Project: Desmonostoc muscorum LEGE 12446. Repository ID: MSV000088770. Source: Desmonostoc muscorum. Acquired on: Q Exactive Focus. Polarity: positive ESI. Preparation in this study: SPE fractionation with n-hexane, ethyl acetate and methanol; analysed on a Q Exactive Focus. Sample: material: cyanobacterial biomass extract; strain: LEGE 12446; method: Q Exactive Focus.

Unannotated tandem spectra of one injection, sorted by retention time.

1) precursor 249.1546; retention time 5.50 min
MZ,Rel. Int. (%)
68.9831,37
69.9838,5
86.9934,76
87.9941,10
105.0037,100
106.0044,12
123.0140,14
147.0501,11
149.0234,3

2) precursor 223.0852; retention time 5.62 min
MZ,Rel. Int. (%)
56.9658,10
71.9528,11
78.9978,4
84.9605,100
90.9483,5
91.0548,4
97.0082,25
102.9707,16
145.0171,6
163.0276,10

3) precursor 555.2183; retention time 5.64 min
MZ,Rel. Int. (%)
403.1937,1
459.2239,1
495.1940,3
519.2413,11
520.2473,3
555.2182,100

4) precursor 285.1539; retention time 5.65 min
MZ,Rel. Int. (%)
80.9458,17
98.9561,8
115.9703,6
116.9664,100
117.9663,7
142.9817,12
156.9973,66
157.9978,5
159.0129,8
197.0285,11

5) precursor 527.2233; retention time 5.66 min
MZ,Rel. Int. (%)
59.0501,2
87.0447,1
89.0604,2
113.0211,1
124.9569,1
133.0861,1
453.1862,1
491.2461,12
492.2512,3
527.2234,100

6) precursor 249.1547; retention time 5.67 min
MZ,Rel. Int. (%)
68.9831,34
86.9934,73
87.9940,9
105.0037,100
106.0044,12
123.0140,16
130.0287,4
147.0500,12
149.0229,5
165.0604,4

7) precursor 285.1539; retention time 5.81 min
MZ,Rel. Int. (%)
80.9458,18
98.9561,7
115.9703,7
116.9664,100
117.9662,8
142.9817,13
156.9974,64
157.9979,5
159.0130,8
197.0285,11

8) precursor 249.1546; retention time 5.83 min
MZ,Rel. Int. (%)
68.9831,26
69.9837,3
86.9934,62
87.9941,8
105.0038,100
106.0044,14
123.0140,19
147.0501,14
165.0607,4

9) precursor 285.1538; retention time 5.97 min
MZ,Rel. Int. (%)
80.9458,16
98.9561,7
115.9702,7
116.9665,100
117.9663,6
142.9818,13
156.9974,60
157.9978,5
159.0132,8
197.0286,11

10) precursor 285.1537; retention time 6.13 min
MZ,Rel. Int. (%)
80.9459,15
98.9561,7
115.9703,6
116.9665,100
117.9663,7
142.9819,11
156.9974,58
157.9978,5
159.0130,8
197.0287,11

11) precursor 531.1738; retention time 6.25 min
MZ,Rel. Int. (%)
59.0190,5
59.0502,4
228.0903,3
229.0973,6
229.1333,12
257.1283,38
258.1320,6
495.1975,19
496.2014,6
531.1739,100

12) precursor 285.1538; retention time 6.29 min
MZ,Rel. Int. (%)
80.9458,15
98.9561,7
115.9703,6
116.9664,100
117.9663,8
142.9817,12
156.9973,64
157.9977,6
159.0129,9
197.0283,11

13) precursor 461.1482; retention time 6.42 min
MZ,Rel. Int. (%)
112.9913,15
131.0016,23
136.1120,11
149.0121,13
173.0959,17
225.0432,14
341.1059,100
342.1095,23
389.2508,15
415.1428,38

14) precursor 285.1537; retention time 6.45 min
MZ,Rel. Int. (%)
80.9458,15
98.9562,7
115.9703,6
116.9665,100
117.9664,8
142.9818,11
156.9974,62
157.9981,6
159.0131,7
197.0285,11

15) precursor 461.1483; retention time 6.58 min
MZ,Rel. Int. (%)
112.9913,20
131.0016,22
135.0805,8
136.1121,20
173.0960,18
225.0432,14
341.1060,100
342.1094,22
415.1429,39
416.1477,10

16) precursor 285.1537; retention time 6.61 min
MZ,Rel. Int. (%)
80.9458,15
98.9561,7
115.9703,6
116.9665,100
117.9663,8
142.9818,11
156.9974,61
157.9978,6
159.0131,9
197.0289,10

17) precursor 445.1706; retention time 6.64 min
MZ,Rel. Int. (%)
135.0804,45
193.0712,16
287.1128,17
325.1281,34
343.1389,100
344.1417,36
361.1495,97
362.1520,37
385.1869,13
399.1656,19

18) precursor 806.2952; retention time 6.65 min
MZ,Rel. Int. (%)
177.0909,34
326.0597,41
340.0382,10
356.0705,100
357.0734,19
358.0489,10
416.1277,9
430.1072,11
431.1144,15
448.1174,11

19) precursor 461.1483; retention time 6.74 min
MZ,Rel. Int. (%)
112.9913,20
131.0017,22
135.0806,9
136.1120,26
173.0960,17
225.0433,14
341.1059,100
342.1098,22
415.1425,35
416.1456,8

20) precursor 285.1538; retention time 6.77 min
MZ,Rel. Int. (%)
80.9459,15
98.9561,8
115.9703,6
116.9665,100
117.9663,7
142.9818,11
156.9974,57
157.9982,6
159.0131,8
197.0286,12

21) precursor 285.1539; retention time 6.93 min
MZ,Rel. Int. (%)
80.9459,16
98.9561,7
115.9703,7
116.9665,100
117.9662,9
142.9819,12
156.9974,62
157.9984,5
159.0131,9
197.0287,11

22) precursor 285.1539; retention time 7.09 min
MZ,Rel. Int. (%)
80.9459,13
98.9562,7
115.9703,7
116.9665,100
117.9663,7
142.9818,11
156.9975,60
157.9978,5
159.0129,8
197.0286,11

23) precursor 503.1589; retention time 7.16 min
MZ,Rel. Int. (%)
102.0919,5
112.9915,6
131.0017,8
323.0948,5
341.1061,100
342.1096,21
359.1168,7
397.1323,28
398.1357,8
415.1430,6

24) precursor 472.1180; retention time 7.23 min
MZ,Rel. Int. (%)
135.0805,11
283.0414,4
311.0361,5
341.0459,10
357.0785,13
383.0577,100
384.0607,24
401.0674,16
402.0722,5
443.1152,7

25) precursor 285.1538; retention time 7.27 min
MZ,Rel. Int. (%)
80.9458,14
98.9561,6
115.9703,7
116.9665,100
117.9663,7
142.9818,11
156.9974,59
157.9979,6
159.0131,8
197.0286,10

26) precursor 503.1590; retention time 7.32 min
MZ,Rel. Int. (%)
112.9914,7
131.0015,8
323.0943,4
341.1060,100
342.1094,19
359.1163,6
383.1529,4
397.1323,31
398.1356,8
415.1426,6

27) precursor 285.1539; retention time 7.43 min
MZ,Rel. Int. (%)
57.0709,7
80.9459,15
86.0608,8
115.9702,6
116.9665,100
117.9664,7
142.9819,11
156.9974,58
159.0130,7
197.0287,10

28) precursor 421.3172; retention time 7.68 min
MZ,Rel. Int. (%)
57.0710,10
209.1285,10
275.1748,4
292.2019,11
293.1843,16
302.1861,26
303.1894,5
358.2482,4
376.2596,100
377.2627,27

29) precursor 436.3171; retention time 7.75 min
MZ,Rel. Int. (%)
57.0710,14
209.1284,14
275.1747,6
292.2015,15
293.1846,18
302.1861,37
303.1894,7
358.2479,4
376.2595,100
377.2625,27

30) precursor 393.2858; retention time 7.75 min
MZ,Rel. Int. (%)
57.0709,31
209.1283,21
275.1747,9
292.2017,24
293.1840,24
294.1892,6
302.1862,47
303.1892,9
376.2594,100
377.2622,25

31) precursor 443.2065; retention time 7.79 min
MZ,Rel. Int. (%)
57.0346,13
61.0294,4
117.0549,100
118.0585,4
135.0804,7
145.0647,5
173.0961,48
174.0992,5
191.1069,3

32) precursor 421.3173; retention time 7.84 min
MZ,Rel. Int. (%)
57.0710,9
209.1284,10
292.2019,11
293.1842,15
294.1889,3
302.1862,27
303.1892,5
376.2596,100
377.2625,27

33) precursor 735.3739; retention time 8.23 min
MZ,Rel. Int. (%)
135.0804,20
173.0960,7
209.1172,100
210.1205,11
399.2160,4
567.2960,4

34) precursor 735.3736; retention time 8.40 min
MZ,Rel. Int. (%)
135.0804,20
173.0960,7
209.1171,100
210.1202,11
399.2169,4
567.2949,4

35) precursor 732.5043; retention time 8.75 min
MZ,Rel. Int. (%)
60.0454,13
282.2788,7
300.2896,15
318.3002,100
319.3035,18
437.1933,14

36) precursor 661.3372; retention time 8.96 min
MZ,Rel. Int. (%)
135.0804,88
136.0837,7
173.0960,9
209.1170,100
210.1202,12
325.1797,21
326.1832,5
493.2582,16
494.2614,7

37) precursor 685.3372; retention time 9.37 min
MZ,Rel. Int. (%)
133.0650,7
135.0804,100
136.0838,9
173.0960,40
191.1064,8
209.1171,60
210.1204,7
233.1170,11
325.1798,21
457.2375,12

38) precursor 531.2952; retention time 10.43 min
MZ,Rel. Int. (%)
87.0447,85
121.0650,95
122.0683,7
163.0752,10
177.1272,100
178.1305,12
207.1014,43
208.1046,5
219.1371,5
263.1632,5

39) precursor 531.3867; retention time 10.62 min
MZ,Rel. Int. (%)
59.0428,5
87.0447,22
121.0649,25
163.0756,2
177.1272,26
178.1303,3
207.1013,11
219.1395,2
473.3446,3
531.3896,100

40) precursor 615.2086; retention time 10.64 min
MZ,Rel. Int. (%)
89.0579,4
331.2244,7
539.1929,45
540.1953,25
569.2019,7
570.2052,3
571.2190,100
572.2211,54
615.2092,27

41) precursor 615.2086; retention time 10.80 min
MZ,Rel. Int. (%)
57.0708,4
89.0603,13
133.0858,7
331.2239,6
539.1927,48
540.1948,23
569.2078,7
571.2189,100
572.2215,53
615.2096,23

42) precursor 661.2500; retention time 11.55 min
MZ,Rel. Int. (%)
487.2006,6
530.2530,32
531.2554,18
557.2399,60
558.2426,44
559.2404,10
574.2429,100
575.2452,59
615.2444,10
643.2401,8

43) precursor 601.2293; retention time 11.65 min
MZ,Rel. Int. (%)
61.9152,5
525.2138,42
526.2160,22
557.2398,100
558.2426,55

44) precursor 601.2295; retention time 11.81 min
MZ,Rel. Int. (%)
61.9152,5
109.1014,9
119.0859,5
145.1015,4
157.1004,4
171.1164,4
525.2136,43
526.2159,21
557.2397,100
558.2426,56

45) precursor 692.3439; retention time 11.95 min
MZ,Rel. Int. (%)
76.9266,5
564.2735,9
565.2778,4
623.2867,100
624.2894,41
633.3299,8
634.3358,4
692.3439,87

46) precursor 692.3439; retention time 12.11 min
MZ,Rel. Int. (%)
76.9270,5
535.2706,11
536.2766,4
564.2737,7
579.2964,5
623.2861,76
624.2894,29
633.3300,8
634.3321,3
692.3436,100

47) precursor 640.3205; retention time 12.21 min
MZ,Rel. Int. (%)
508.2811,30
535.2712,57
536.2740,48
552.2728,100
553.2761,79
566.2847,34
579.2535,48
580.2600,47
622.2721,34
640.3135,52

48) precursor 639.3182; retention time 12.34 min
MZ,Rel. Int. (%)
508.2826,13
535.2690,28
552.2738,52
553.2782,21
566.2892,49
567.2924,18
579.2990,42
580.2968,18
621.2727,18
639.3191,100

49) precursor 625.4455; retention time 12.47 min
MZ,Rel. Int. (%)
329.2086,6
347.2192,100
348.2227,22
546.2574,20
547.2604,13
565.2764,26
566.2816,9
574.2503,6
606.2780,7
625.4427,73

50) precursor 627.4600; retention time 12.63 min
MZ,Rel. Int. (%)
249.1455,3
329.2081,3
331.2250,7
333.2029,5
347.2192,50
348.2223,15
349.2349,81
350.2383,17
627.4586,100

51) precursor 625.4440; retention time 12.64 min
MZ,Rel. Int. (%)
95.0859,2
235.1299,5
249.1457,7
329.2076,3
347.1766,2
347.2192,71
348.2217,13
546.2582,7
547.2585,4
625.4429,100

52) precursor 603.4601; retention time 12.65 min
MZ,Rel. Int. (%)
67.0506,5
109.1016,3
331.2235,7
346.2708,6
347.2188,38
348.2226,16
349.1899,3
349.2346,98
350.2378,19
603.4581,100

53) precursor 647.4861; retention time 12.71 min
MZ,Rel. Int. (%)
71.9426,5
72.0541,2
313.2747,1
335.2192,16
336.2212,3
391.2451,7
507.3673,2
587.3871,3
588.3867,1
647.4851,100

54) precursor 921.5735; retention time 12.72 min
MZ,Rel. Int. (%)
565.2441,4
625.2659,100
626.2687,32
642.2679,12
643.2762,73
644.2791,23
903.5612,14
904.5655,9
921.5674,46

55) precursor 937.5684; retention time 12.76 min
MZ,Rel. Int. (%)
571.2559,16
572.2597,9
599.4275,8
641.2585,11
658.2651,9
659.2713,78
660.2747,22
919.5566,34
920.5602,18
937.5637,100

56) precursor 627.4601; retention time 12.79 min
MZ,Rel. Int. (%)
209.1146,5
235.1304,3
249.1456,7
333.2033,4
347.2191,26
348.2244,6
349.1973,7
349.2347,34
350.2383,5
627.4598,100

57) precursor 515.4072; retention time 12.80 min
MZ,Rel. Int. (%)
193.1198,100
194.1232,11
219.1155,3
231.1347,5
237.1271,17

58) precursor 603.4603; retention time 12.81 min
MZ,Rel. Int. (%)
67.0507,5
209.1139,4
235.1303,6
249.1459,6
331.2223,3
347.2192,46
348.2228,12
349.2350,39
350.2387,7
603.4570,100

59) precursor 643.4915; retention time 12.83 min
MZ,Rel. Int. (%)
347.2214,6
363.2158,4
365.1935,100
366.1963,16
643.4911,76

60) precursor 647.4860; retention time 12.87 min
MZ,Rel. Int. (%)
71.9425,5
335.2194,10
367.2088,8
368.2125,9
369.2211,3
391.2441,5
495.3209,5
587.3858,35
588.3897,15
647.4854,100

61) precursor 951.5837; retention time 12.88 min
MZ,Rel. Int. (%)
585.2708,28
586.2756,11
613.2639,6
655.2810,6
672.2790,9
673.2883,57
674.2927,18
919.5574,5
920.5617,4
951.5767,100

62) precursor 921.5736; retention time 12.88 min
MZ,Rel. Int. (%)
625.2659,77
626.2695,23
642.2692,13
643.2766,100
644.2796,30
903.5619,9
904.5624,6
921.5719,87

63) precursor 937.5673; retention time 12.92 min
MZ,Rel. Int. (%)
609.2332,9
627.2451,100
628.2483,31
641.2604,10
658.2609,10
659.2714,64
660.2745,22
919.5563,12
920.5609,7
937.5745,57

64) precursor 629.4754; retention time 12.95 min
MZ,Rel. Int. (%)
69.9413,5
317.2087,12
347.2193,12
348.2216,4
349.2348,15
350.1996,4
351.2139,38
352.2176,6
373.2352,7
629.4739,100

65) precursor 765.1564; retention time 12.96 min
MZ,Rel. Int. (%)
72.0817,4
85.0172,5
309.2426,2
335.2584,1
355.0719,1
357.0688,1
358.0698,1
503.4247,2
509.3613,2
765.1552,100

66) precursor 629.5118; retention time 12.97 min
MZ,Rel. Int. (%)
69.9413,12
317.2084,31
318.2123,7
347.2185,23
349.1973,7
349.2346,19
350.2007,7
351.2138,100
352.2172,19
373.2354,11

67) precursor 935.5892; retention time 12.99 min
MZ,Rel. Int. (%)
569.2390,20
570.2432,8
613.2668,8
639.2829,100
640.2873,31
656.2687,19
657.2840,91
658.2886,25
917.5620,26
918.5667,20

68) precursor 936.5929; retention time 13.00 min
MZ,Rel. Int. (%)
492.2135,17
569.2387,8
627.2449,100
639.2837,35
640.2866,25
641.2703,9
657.2845,33
658.2877,24
659.2711,63
918.5618,9

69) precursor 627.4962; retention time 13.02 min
MZ,Rel. Int. (%)
126.0551,6
144.0654,5
349.1984,100
350.2015,18
627.4878,20

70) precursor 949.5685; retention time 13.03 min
MZ,Rel. Int. (%)
583.2552,63
584.2595,22
639.2444,25
653.2607,41
654.2621,15
670.2615,21
671.2708,100
672.2743,34
931.5551,19
949.5582,69

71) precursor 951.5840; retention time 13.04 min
MZ,Rel. Int. (%)
584.2620,6
585.2710,17
586.2746,8
655.2774,8
672.2767,13
673.2866,60
674.2906,18
933.5741,19
934.5777,11
951.5798,100

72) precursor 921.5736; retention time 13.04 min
MZ,Rel. Int. (%)
624.2515,5
625.2321,91
626.2339,31
641.2628,6
642.2665,20
643.2624,100
644.2642,28
903.5488,13
904.5532,6
921.5606,80

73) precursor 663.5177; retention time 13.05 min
MZ,Rel. Int. (%)
95.0863,1
107.0860,1
136.0617,24
137.0654,1
351.2504,14
352.2540,3
407.2778,4
435.2880,1
495.2660,1
663.5179,100

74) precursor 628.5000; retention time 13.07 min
MZ,Rel. Int. (%)
69.9413,9
221.1143,4
317.2084,23
347.2188,7
349.1984,100
349.2343,4
350.2016,36
351.2139,91
373.2350,8
628.5031,8

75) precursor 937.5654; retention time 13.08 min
MZ,Rel. Int. (%)
492.2131,22
599.2487,7
627.2453,100
628.2485,30
640.2881,12
641.2783,8
658.2950,14
659.2722,60
660.2756,18
937.5765,21

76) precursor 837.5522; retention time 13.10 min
MZ,Rel. Int. (%)
346.1917,9
347.1980,8
390.1810,31
391.1870,15
515.2653,16
541.2447,39
542.2473,13
558.2464,10
559.2549,100
560.2585,32

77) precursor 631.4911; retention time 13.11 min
MZ,Rel. Int. (%)
319.2244,16
320.2271,3
347.2190,3
349.2357,6
351.2133,7
352.2182,7
353.2295,32
354.2317,6
375.2503,5
631.4897,100

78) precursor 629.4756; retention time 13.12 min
MZ,Rel. Int. (%)
69.9413,5
317.2085,16
333.2023,3
347.2181,3
349.1987,19
350.2018,24
351.2140,83
352.2173,16
373.2376,5
629.4739,100

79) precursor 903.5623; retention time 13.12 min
MZ,Rel. Int. (%)
591.2603,100
592.2637,41
607.2554,60
608.2598,25
609.2712,46
610.2740,20
625.2660,43
626.2681,13
885.5509,18
903.5496,21

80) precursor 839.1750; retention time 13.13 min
MZ,Rel. Int. (%)
390.1810,22
391.1853,29
392.1913,12
516.2684,14
541.2449,21
542.2478,36
559.2543,58
560.2582,100
561.2610,24
839.1741,57

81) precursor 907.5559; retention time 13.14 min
MZ,Rel. Int. (%)
567.2614,27
579.2241,58
597.2343,27
610.2382,37
611.2490,91
612.2529,28
628.2567,25
629.2615,100
630.2647,32
889.5466,37

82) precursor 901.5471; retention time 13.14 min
MZ,Rel. Int. (%)
591.2609,100
592.2644,37
608.2605,11
609.2709,78
610.2745,31
865.5236,14
866.5277,10
883.5353,38
884.5392,25
901.5378,12

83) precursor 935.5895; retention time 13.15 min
MZ,Rel. Int. (%)
569.2358,5
591.2633,5
639.2877,51
640.2912,17
656.2842,14
657.2950,75
658.2997,23
917.5621,15
918.5658,10
935.5824,100

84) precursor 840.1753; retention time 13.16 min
MZ,Rel. Int. (%)
391.1853,15
392.1887,14
516.2665,7
542.2487,17
543.2509,14
559.2542,13
560.2579,48
561.2608,43
562.2651,8
840.1753,100

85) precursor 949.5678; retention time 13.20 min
MZ,Rel. Int. (%)
583.2557,52
584.2597,16
621.2341,13
639.2447,30
653.2615,37
670.2679,17
671.2719,100
672.2748,36
931.5576,21
949.5580,61

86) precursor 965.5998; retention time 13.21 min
MZ,Rel. Int. (%)
599.2875,21
600.2928,8
627.2827,4
655.2888,4
686.2960,6
687.3053,48
688.3082,14
933.5681,8
934.5735,5
965.5935,100

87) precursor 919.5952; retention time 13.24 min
MZ,Rel. Int. (%)
537.2495,26
623.2889,89
624.2908,34
625.2656,65
626.2689,28
640.2730,18
641.2718,100
642.2873,37
901.5544,48
902.5673,40

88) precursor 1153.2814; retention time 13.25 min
MZ,Rel. Int. (%)
128.0212,1
128.0318,2
128.1322,2
128.1430,5
567.2986,1
1138.2614,1
1153.2819,100

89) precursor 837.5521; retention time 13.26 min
MZ,Rel. Int. (%)
346.1906,8
347.1984,6
390.1812,28
391.1871,14
515.2656,17
541.2449,39
542.2474,12
558.2466,9
559.2551,100
560.2585,26

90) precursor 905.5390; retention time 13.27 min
MZ,Rel. Int. (%)
549.2125,6
592.2621,7
608.2604,7
609.2338,100
610.2360,30
626.2557,10
627.2445,79
628.2478,24
887.5409,5
905.5518,18

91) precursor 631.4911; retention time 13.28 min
MZ,Rel. Int. (%)
95.0862,2
313.2725,2
319.2248,13
320.2264,2
351.2137,6
352.2176,7
353.2296,31
354.2328,5
375.2484,5
631.4901,100

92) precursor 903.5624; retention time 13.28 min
MZ,Rel. Int. (%)
591.2605,100
592.2633,40
607.2553,96
608.2598,49
609.2713,95
610.2740,36
625.2660,90
626.2692,24
885.5512,37
903.5613,91

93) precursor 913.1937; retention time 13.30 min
MZ,Rel. Int. (%)
537.2501,2
571.2559,3
598.2330,2
616.2554,2
625.2667,9
634.2219,3
635.2104,2
894.5804,5
895.5075,2
913.1933,100

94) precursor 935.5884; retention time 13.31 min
MZ,Rel. Int. (%)
581.2768,12
607.2559,28
625.2673,19
639.2790,16
656.2851,16
657.2928,100
658.2971,30
917.5687,15
918.5716,10
935.5750,71

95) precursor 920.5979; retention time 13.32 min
MZ,Rel. Int. (%)
567.2603,55
593.2399,42
599.2883,27
611.2507,64
623.2885,26
625.2674,33
641.2800,45
642.2887,37
643.2737,100
903.5465,31

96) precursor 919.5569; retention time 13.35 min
MZ,Rel. Int. (%)
537.2496,17
623.2889,35
624.2833,11
625.2653,41
626.2684,15
641.2732,67
642.2846,28
901.5508,33
902.5626,24
919.5706,100

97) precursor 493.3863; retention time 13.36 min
MZ,Rel. Int. (%)
69.0709,5
95.0862,6
223.1307,5
269.1358,51
270.1392,9
381.2613,100
381.3112,5
382.2637,22
433.3462,5
493.3867,35

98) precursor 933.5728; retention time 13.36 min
MZ,Rel. Int. (%)
567.2595,22
623.2498,18
637.3013,27
639.2815,39
655.2778,85
656.2842,28
901.5442,19
915.5623,19
916.5687,20
933.5650,100

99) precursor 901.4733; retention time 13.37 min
MZ,Rel. Int. (%)
591.2610,27
592.2633,9
608.2629,4
609.2709,30
610.2741,11
623.1736,100
623.2591,9
624.1777,40
883.5360,10
884.5491,10

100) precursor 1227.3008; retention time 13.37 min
MZ,Rel. Int. (%)
633.5101,1
1191.7670,1
1192.7769,1
1209.7831,1
1212.2776,1
1227.3005,100

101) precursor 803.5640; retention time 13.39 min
MZ,Rel. Int. (%)
237.0799,1
497.3076,3
521.3083,3
522.3104,1
523.3249,3
524.3269,1
525.3351,1
723.9120,1
803.5623,100

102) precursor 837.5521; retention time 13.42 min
MZ,Rel. Int. (%)
390.1811,30
391.1872,13
515.2655,13
523.2341,71
524.2371,19
541.2447,100
542.2485,27
558.2439,11
559.2556,80
560.2587,24

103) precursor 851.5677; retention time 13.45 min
MZ,Rel. Int. (%)
404.1966,27
405.2030,16
523.2341,37
524.2369,9
541.2448,79
542.2479,22
555.2611,5
572.2630,19
573.2709,100
574.2747,29

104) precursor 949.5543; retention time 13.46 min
MZ,Rel. Int. (%)
590.2516,19
607.2551,100
608.2608,67
609.2692,36
671.2771,66
672.2737,20
868.5469,39
869.5517,26
886.5592,97
887.5630,58

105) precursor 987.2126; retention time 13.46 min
MZ,Rel. Int. (%)
357.0681,1
373.1010,1
575.4581,1
591.4185,1
708.2489,1
708.3483,1
709.3797,5
901.5581,1
969.6158,1
987.2130,100

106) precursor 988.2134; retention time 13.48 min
MZ,Rel. Int. (%)
109.9041,1
109.9127,4
693.3283,1
708.3641,1
709.3793,5
710.3858,2
845.6002,1
970.6131,1
971.6099,1
988.2136,100

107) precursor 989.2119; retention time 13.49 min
MZ,Rel. Int. (%)
109.9039,1
109.9126,5
110.0237,3
680.3500,3
693.3326,2
710.2083,1
710.3773,2
711.3425,2
971.6181,2
989.2122,100

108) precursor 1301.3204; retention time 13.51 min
MZ,Rel. Int. (%)
779.5624,3
780.5656,1
857.5244,1
858.5236,1
1267.7781,1
1285.2916,1
1286.2937,1
1301.3198,100

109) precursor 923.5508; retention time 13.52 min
MZ,Rel. Int. (%)
627.2458,24
628.2487,7
644.2800,4
645.2557,100
646.2592,32
923.5557,5

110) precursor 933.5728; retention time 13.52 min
MZ,Rel. Int. (%)
567.2603,24
623.2505,21
637.2658,11
639.2817,19
655.2755,100
656.2794,33
901.5441,15
915.5629,14
916.5665,15
933.5675,88

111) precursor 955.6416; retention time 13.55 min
MZ,Rel. Int. (%)
567.2968,2
644.2018,2
645.2111,2
676.2302,2
676.3372,9
677.2380,3
677.3440,35
678.3479,12
845.5842,3
955.6392,100

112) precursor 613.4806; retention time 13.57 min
MZ,Rel. Int. (%)
81.0704,3
95.0858,3
313.2731,7
333.2009,4
334.2047,4
335.2191,100
335.2568,5
336.2221,19
357.2381,4
613.4802,53

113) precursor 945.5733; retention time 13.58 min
MZ,Rel. Int. (%)
607.2562,28
608.2599,7
649.2662,80
650.2690,27
667.2766,100
668.2780,31
885.5511,13
927.5619,18
928.5642,10
945.5728,35

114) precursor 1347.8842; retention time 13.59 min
MZ,Rel. Int. (%)
685.4358,100
686.4388,21
1347.8834,27

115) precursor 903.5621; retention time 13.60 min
MZ,Rel. Int. (%)
589.2450,21
591.2604,20
607.2559,82
608.2600,29
609.2717,19
625.2672,48
626.2701,15
885.5522,57
886.5556,40
903.5601,100

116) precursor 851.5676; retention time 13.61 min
MZ,Rel. Int. (%)
346.1912,46
390.1811,42
523.2338,30
529.2809,57
541.2451,46
572.2637,32
573.2708,100
574.2742,31
807.5777,43
808.5806,25

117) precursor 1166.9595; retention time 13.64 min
MZ,Rel. Int. (%)
266.2838,4
502.4978,5
503.5008,6
504.5137,100
505.5170,21
551.3287,3
607.3911,18
608.3943,6
663.4536,59
664.4570,20

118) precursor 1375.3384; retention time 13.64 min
MZ,Rel. Int. (%)
152.8161,5
152.9130,1
152.9271,2
434.2086,1
711.5800,1
713.5621,1
779.5614,1
1359.3127,1
1360.3160,1
1375.3392,100
